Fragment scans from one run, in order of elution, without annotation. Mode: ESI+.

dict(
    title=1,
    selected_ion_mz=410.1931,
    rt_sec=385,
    mz=np.array([123.1185, 185.0945, 208.0907, 281.1165, 329.1968, 410.1904]),
    rel=np.array([13, 10, 17, 62, 6, 100])
)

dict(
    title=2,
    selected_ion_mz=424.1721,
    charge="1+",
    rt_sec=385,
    mz=np.array([151.1741, 165.1684, 177.0864, 181.1236, 183.1117, 212.0907, 223.0652, 253.3164, 259.0799, 261.0913, 261.1533, 274.1017, 275.1094, 323.1647, 366.2517, 374.9795, 381.1610, 424.1743]),
    rel=np.array([4, 3, 9, 9, 11, 15, 5, 6, 16, 11, 4, 5, 3, 3, 11, 1, 3, 100])
)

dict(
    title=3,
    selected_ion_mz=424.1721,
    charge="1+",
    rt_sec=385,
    mz=np.array([61.0282, 67.0540, 70.0644, 248.1548]),
    rel=np.array([57, 64, 100, 55])
)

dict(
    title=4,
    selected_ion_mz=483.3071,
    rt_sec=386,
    mz=np.array([252.2293, 319.7425, 388.7506, 439.7928, 455.7419, 465.2957, 466.8162, 467.8166, 468.9807, 483.3062]),
    rel=np.array([6, 3, 3, 24, 11, 14, 3, 3, 3, 100])
)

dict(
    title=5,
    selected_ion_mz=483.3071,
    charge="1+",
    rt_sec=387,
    mz=np.array([309.1712, 353.0330, 406.7327, 474.2983, 483.3068]),
    rel=np.array([3, 10, 6, 16, 100])
)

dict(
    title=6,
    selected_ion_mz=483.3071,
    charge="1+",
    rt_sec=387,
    mz=np.array([82.9793, 182.9705, 195.1096, 277.0900, 279.1132, 296.1531, 310.8528, 326.2128, 332.8503, 332.8694, 341.1334, 381.2712, 483.3014]),
    rel=np.array([100, 70, 49, 41, 98, 74, 19, 45, 18, 5, 65, 57, 35])
)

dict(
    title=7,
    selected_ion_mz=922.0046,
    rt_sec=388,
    mz=np.array([849.3544, 922.0024]),
    rel=np.array([1, 100])
)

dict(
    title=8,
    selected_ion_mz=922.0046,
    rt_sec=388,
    mz=np.array([129.1005, 461.2559, 613.2073, 669.3359, 677.9808, 721.7209, 792.9006, 842.0872, 894.4021, 922.0049]),
    rel=np.array([15, 8, 8, 2, 10, 1, 7, 15, 3, 100])
)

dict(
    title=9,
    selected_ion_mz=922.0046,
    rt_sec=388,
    mz=np.array([138.0564, 149.0165, 167.9369, 189.9553, 250.9052, 261.0174, 307.1747, 319.9316, 321.9283, 381.8873, 430.7883, 433.9402, 451.1899, 455.9528, 456.2395, 574.9974, 613.6945, 629.0724, 675.9803, 677.9697, 678.9833, 789.9847, 790.5618, 807.9991, 874.6306, 922.0002]),
    rel=np.array([11, 36, 41, 15, 18, 18, 10, 22, 23, 4, 25, 28, 30, 32, 20, 8, 15, 27, 10, 16, 19, 34, 4, 10, 6, 100])
)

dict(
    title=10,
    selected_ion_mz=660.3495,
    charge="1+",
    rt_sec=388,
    mz=np.array([232.1299, 477.7902, 543.3231, 594.7001, 627.7739, 638.9156, 638.9418, 660.3494]),
    rel=np.array([11, 21, 8, 3, 27, 16, 3, 100])
)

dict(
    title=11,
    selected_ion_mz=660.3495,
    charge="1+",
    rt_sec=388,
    mz=np.array([72.0807, 100.0747, 130.0458, 455.1985, 533.2654, 660.3490]),
    rel=np.array([30, 13, 7, 9, 13, 100])
)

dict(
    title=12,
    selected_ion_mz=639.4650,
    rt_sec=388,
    mz=np.array([184.0707, 199.1003, 248.0623, 251.0988, 365.1918, 436.2933, 510.3988, 595.8315, 612.3202, 620.2493, 622.4393, 630.4672, 639.4678]),
    rel=np.array([12, 16, 62, 88, 32, 32, 49, 21, 25, 43, 11, 11, 100])
)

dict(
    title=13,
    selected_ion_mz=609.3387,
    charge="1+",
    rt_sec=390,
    mz=np.array([531.2936, 531.3656, 555.6357, 569.9634, 602.5917, 609.3373]),
    rel=np.array([4, 2, 7, 4, 13, 100])
)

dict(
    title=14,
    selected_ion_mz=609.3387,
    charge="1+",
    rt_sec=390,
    mz=np.array([127.9895, 144.0774, 180.1010, 251.7150, 398.0059, 406.1598, 406.1945, 483.3239, 484.2982]),
    rel=np.array([70, 29, 13, 28, 66, 51, 4, 28, 100])
)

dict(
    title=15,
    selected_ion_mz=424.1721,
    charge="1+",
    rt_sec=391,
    mz=np.array([69.0682, 93.0690, 135.1152, 138.9463, 138.9703, 153.0216, 165.0401, 183.0598, 230.1418, 241.1551, 266.8443, 293.1790, 377.8576]),
    rel=np.array([28, 38, 23, 89, 5, 51, 38, 28, 81, 22, 70, 100, 39])
)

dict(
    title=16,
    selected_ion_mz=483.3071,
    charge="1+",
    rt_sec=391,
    mz=np.array([172.1538, 225.1661, 279.0677, 317.1336, 336.1304, 376.6604, 397.2448, 409.1753, 419.7660, 465.2984, 483.3065]),
    rel=np.array([9, 5, 2, 2, 14, 7, 5, 6, 4, 7, 100])
)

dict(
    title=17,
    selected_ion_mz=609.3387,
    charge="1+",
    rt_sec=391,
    mz=np.array([133.0835, 215.1259, 448.0249, 456.7800, 525.0171, 532.2952, 591.2729, 609.3394]),
    rel=np.array([8, 13, 4, 4, 4, 4, 3, 100])
)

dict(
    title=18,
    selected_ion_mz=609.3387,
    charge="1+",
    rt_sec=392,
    mz=np.array([83.0927, 126.0546, 153.0918, 205.0826, 215.1244, 292.1629, 339.1578, 350.0581, 365.1974, 383.2007, 433.2575, 494.9697, 496.2672, 506.2603, 531.2855, 532.2932, 532.3367, 533.2898, 568.2890, 592.3289, 593.3281, 609.3370]),
    rel=np.array([5, 4, 4, 4, 8, 19, 15, 5, 12, 12, 10, 9, 3, 2, 2, 19, 3, 4, 6, 9, 3, 100])
)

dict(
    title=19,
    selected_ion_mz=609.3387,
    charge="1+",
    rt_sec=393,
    mz=np.array([89.0578, 207.0932, 339.1885, 438.3283, 531.3043, 567.2040, 609.3358]),
    rel=np.array([6, 14, 10, 5, 4, 6, 100])
)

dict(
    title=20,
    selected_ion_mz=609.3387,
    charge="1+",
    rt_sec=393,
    mz=np.array([172.0954, 235.0931, 282.1804, 379.2096, 389.2155, 409.2245, 415.2995, 503.3574, 509.1242, 531.2882, 532.2952, 533.3021, 562.3762, 591.3265, 609.3392]),
    rel=np.array([32, 42, 8, 12, 14, 23, 9, 19, 29, 87, 10, 24, 67, 12, 100])
)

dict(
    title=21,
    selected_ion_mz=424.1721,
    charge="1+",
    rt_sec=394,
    mz=np.array([91.0526, 131.0827, 139.0926, 139.1079, 155.1187, 171.1133, 184.0957, 229.1392, 312.2188, 391.2274, 391.2689, 406.1584, 408.7958]),
    rel=np.array([46, 42, 61, 100, 56, 19, 8, 36, 26, 7, 5, 7, 9])
)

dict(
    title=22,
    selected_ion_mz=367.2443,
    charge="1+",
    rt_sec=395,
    mz=np.array([57.0701, 84.0796, 131.0824, 155.0825, 155.1164]),
    rel=np.array([25, 33, 36, 100, 4])
)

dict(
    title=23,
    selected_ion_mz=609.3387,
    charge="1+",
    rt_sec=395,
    mz=np.array([90.0629, 421.2138, 531.2937, 588.9270, 591.3580, 609.3372]),
    rel=np.array([17, 19, 6, 14, 3, 100])
)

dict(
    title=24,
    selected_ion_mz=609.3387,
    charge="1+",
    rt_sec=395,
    mz=np.array([78.0468, 123.0770, 162.9183, 177.1104, 197.1096, 210.0741, 214.9117, 280.1227, 302.1180, 321.1674, 431.2363, 431.2986, 438.9619, 441.9663, 489.2510, 531.2884, 532.3066, 538.9402, 549.9982, 609.3340]),
    rel=np.array([13, 2, 26, 17, 11, 15, 18, 27, 32, 22, 60, 2, 12, 2, 4, 63, 2, 12, 4, 100])
)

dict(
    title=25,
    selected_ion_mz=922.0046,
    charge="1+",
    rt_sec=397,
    mz=np.array([86.0963, 229.9194, 565.9568, 584.9470, 762.8063, 807.9991, 820.4672, 865.7452, 922.0110]),
    rel=np.array([23, 7, 5, 10, 3, 3, 13, 10, 100])
)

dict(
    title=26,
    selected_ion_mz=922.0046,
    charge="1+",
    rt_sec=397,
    mz=np.array([86.0957, 139.9853, 187.0733, 238.9520, 251.9578, 258.9565, 259.9353, 284.1215, 317.9390, 321.9290, 341.9404, 431.9423, 451.9503, 469.7027, 564.9470, 565.9592, 595.2089, 627.8265, 677.9696, 767.4685, 789.9842, 790.8657, 790.9912, 922.0096]),
    rel=np.array([24, 19, 4, 8, 13, 38, 25, 16, 21, 3, 8, 11, 8, 17, 6, 21, 15, 5, 44, 13, 76, 5, 38, 100])
)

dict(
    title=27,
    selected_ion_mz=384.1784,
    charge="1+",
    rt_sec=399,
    mz=np.array([59.0505, 162.0545, 165.0847, 218.0827, 225.1274, 256.1231, 284.1276, 285.1302, 285.1599, 300.1270, 307.1301, 324.1548, 324.2339, 335.7707]),
    rel=np.array([69, 75, 6, 16, 43, 21, 19, 44, 5, 10, 38, 100, 18, 47])
)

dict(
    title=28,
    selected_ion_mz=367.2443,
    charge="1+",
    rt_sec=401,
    mz=np.array([103.9836, 239.8876, 249.0974, 319.2101, 326.1582, 367.2447]),
    rel=np.array([4, 4, 8, 2, 11, 100])
)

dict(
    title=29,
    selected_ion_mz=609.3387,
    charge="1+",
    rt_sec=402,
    mz=np.array([166.0509, 282.9750, 407.2384, 480.2044, 531.2958, 533.3007, 567.2538, 606.2369, 609.3378]),
    rel=np.array([4, 5, 8, 2, 16, 3, 4, 2, 100])
)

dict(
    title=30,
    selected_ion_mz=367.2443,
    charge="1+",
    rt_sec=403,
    mz=np.array([209.1284, 278.1112, 322.1741, 367.2434]),
    rel=np.array([9, 10, 6, 100])
)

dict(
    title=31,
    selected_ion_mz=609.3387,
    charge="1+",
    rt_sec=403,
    mz=np.array([118.0855, 194.8766, 479.2375, 496.7778, 531.2953, 532.2963, 592.3574, 609.3388]),
    rel=np.array([3, 2, 5, 2, 8, 3, 5, 100])
)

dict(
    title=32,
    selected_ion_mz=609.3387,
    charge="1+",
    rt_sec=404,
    mz=np.array([95.0489, 105.0352, 144.0798, 195.1581, 347.1815, 407.2160, 521.2976]),
    rel=np.array([33, 47, 100, 8, 26, 31, 5])
)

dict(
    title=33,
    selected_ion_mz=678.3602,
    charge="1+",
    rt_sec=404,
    mz=np.array([127.0367, 133.0867, 178.8898, 271.1126, 380.8152, 581.3491, 640.8263, 646.4299, 660.3578, 678.3590]),
    rel=np.array([9, 8, 5, 10, 13, 5, 5, 5, 3, 100])
)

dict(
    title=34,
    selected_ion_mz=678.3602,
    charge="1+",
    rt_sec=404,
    mz=np.array([84.0176, 126.1015, 141.0509, 271.1141, 271.9489, 272.1188, 362.2047, 389.1926, 403.8919, 414.1884]),
    rel=np.array([26, 6, 20, 100, 11, 5, 9, 9, 4, 7])
)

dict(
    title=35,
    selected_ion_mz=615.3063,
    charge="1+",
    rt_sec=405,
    mz=np.array([59.0481, 71.0476, 89.0583, 117.0902, 175.1318, 271.1754, 301.1153, 343.1331, 393.8293, 476.2211, 520.7810, 550.2676, 576.9788, 597.3049, 615.3055]),
    rel=np.array([4, 7, 3, 2, 3, 1, 6, 2, 1, 4, 1, 4, 7, 1, 100])
)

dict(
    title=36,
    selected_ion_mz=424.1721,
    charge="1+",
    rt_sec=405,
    mz=np.array([70.0638, 86.0958, 130.0855, 201.1212, 212.0977, 216.1361, 255.1338, 265.1988, 274.1022, 349.1085, 377.8496, 424.1732]),
    rel=np.array([8, 7, 12, 12, 26, 5, 24, 13, 16, 7, 4, 100])
)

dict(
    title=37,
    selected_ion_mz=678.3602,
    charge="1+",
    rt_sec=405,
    mz=np.array([184.0724, 267.0762, 271.1098, 579.2100, 645.7749, 660.3370, 662.7265, 678.3599]),
    rel=np.array([3, 3, 4, 3, 2, 2, 1, 100])
)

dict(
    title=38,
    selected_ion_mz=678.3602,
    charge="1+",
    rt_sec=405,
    mz=np.array([74.0306, 86.0959, 123.0452, 133.0867, 141.0488, 225.1133, 271.1155, 272.1165, 273.1312, 661.3569, 678.3589]),
    rel=np.array([18, 21, 5, 4, 21, 8, 100, 37, 5, 5, 83])
)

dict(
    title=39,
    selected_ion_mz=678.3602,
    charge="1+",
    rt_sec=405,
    mz=np.array([135.0394, 141.0482, 225.1117, 235.1655, 261.1129, 271.1143, 272.1185, 300.8621, 363.2094, 419.2335, 678.3566]),
    rel=np.array([15, 3, 5, 11, 8, 100, 17, 3, 7, 11, 5])
)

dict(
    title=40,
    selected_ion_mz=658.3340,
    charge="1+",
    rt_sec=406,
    mz=np.array([76.0765, 80.0544, 89.0566, 118.0958, 161.1211, 557.3080, 579.2241, 658.3347]),
    rel=np.array([16, 18, 21, 22, 4, 3, 8, 100])
)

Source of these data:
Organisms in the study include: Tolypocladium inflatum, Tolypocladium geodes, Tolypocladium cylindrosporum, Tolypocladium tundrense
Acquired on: 6545 Q-TOF LC/MS
Preparation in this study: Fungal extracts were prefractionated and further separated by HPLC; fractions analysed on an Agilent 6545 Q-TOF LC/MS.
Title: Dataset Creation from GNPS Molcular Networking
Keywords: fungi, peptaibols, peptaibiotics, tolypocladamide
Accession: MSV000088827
